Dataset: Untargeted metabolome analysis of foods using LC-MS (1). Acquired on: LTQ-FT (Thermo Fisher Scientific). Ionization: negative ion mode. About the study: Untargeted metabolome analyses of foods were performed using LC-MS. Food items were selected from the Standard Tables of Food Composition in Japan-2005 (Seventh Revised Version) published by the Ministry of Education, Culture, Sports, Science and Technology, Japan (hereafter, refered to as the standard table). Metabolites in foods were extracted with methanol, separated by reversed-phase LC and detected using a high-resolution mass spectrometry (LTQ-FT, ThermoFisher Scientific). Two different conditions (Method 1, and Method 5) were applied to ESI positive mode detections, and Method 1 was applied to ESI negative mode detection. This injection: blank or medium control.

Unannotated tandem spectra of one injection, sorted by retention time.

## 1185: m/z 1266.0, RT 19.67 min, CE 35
1106.3 | 1000

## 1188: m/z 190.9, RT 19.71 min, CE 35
146.8 | 1000

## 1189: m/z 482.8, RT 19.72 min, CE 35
336.7 | 1000
473.6 | 622
438.9 | 342
465.3 | 292
459.3 | 183
393.2 | 138
459.9 | 137
411.1 | 121
394.6 | 121
474.5 | 112
293.0 | 73
435.9 | 55
399.1 | 55
286.3 | 49

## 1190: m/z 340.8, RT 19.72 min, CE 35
296.8 | 1000
323.0 | 909
294.8 | 682
313.0 | 135
311.3 | 132
341.0 | 125
237.7 | 72
297.5 | 60
147.0 | 49
235.0 | 44
295.9 | 37
243.1 | 34
314.0 | 27
308.8 | 25

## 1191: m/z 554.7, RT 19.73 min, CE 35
524.0 | 1000
531.4 | 335
532.3 | 310
510.8 | 299
488.6 | 298
492.7 | 271
537.1 | 236
476.1 | 125
545.9 | 101
509.1 | 101
423.1 | 96
490.9 | 56

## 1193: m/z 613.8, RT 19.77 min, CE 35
591.2 | 1000
581.2 | 686
567.3 | 483
613.7 | 358
568.1 | 349
540.8 | 259
451.9 | 156
604.4 | 144
595.3 | 111
358.3 | 79

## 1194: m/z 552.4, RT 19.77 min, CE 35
534.8 | 1000
533.8 | 861
522.8 | 809
535.8 | 535
543.0 | 441
406.8 | 343
509.0 | 313
507.0 | 247
529.3 | 242
490.9 | 222
433.0 | 172
507.7 | 125
505.9 | 115
485.7 | 96
519.1 | 82
323.9 | 71
296.0 | 61
490.0 | 59

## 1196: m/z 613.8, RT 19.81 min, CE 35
567.3 | 1000
595.3 | 665
586.9 | 628
584.9 | 455
568.1 | 394
570.0 | 393
596.6 | 262
524.0 | 261
583.1 | 236
590.2 | 192
525.7 | 182
546.2 | 61

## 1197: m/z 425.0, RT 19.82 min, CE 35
380.9 | 1000
406.9 | 745
378.3 | 567
398.8 | 355
351.0 | 302
379.1 | 220
335.0 | 172
409.3 | 154
369.1 | 147
415.5 | 114
255.4 | 99
333.2 | 83
286.9 | 60

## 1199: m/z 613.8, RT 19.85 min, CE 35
562.3 | 1000
567.8 | 905
540.1 | 567
529.4 | 454
524.0 | 242
569.0 | 193
477.8 | 187
549.0 | 155
518.8 | 150
551.7 | 109
581.9 | 109

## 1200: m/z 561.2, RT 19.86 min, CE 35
515.0 | 1000
551.9 | 688
543.7 | 496
542.8 | 404
529.9 | 203
515.7 | 201
537.7 | 200
414.9 | 142

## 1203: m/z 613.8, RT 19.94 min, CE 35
604.2 | 1000
590.3 | 865
581.9 | 602
595.1 | 465
570.1 | 413
472.9 | 266
596.8 | 164
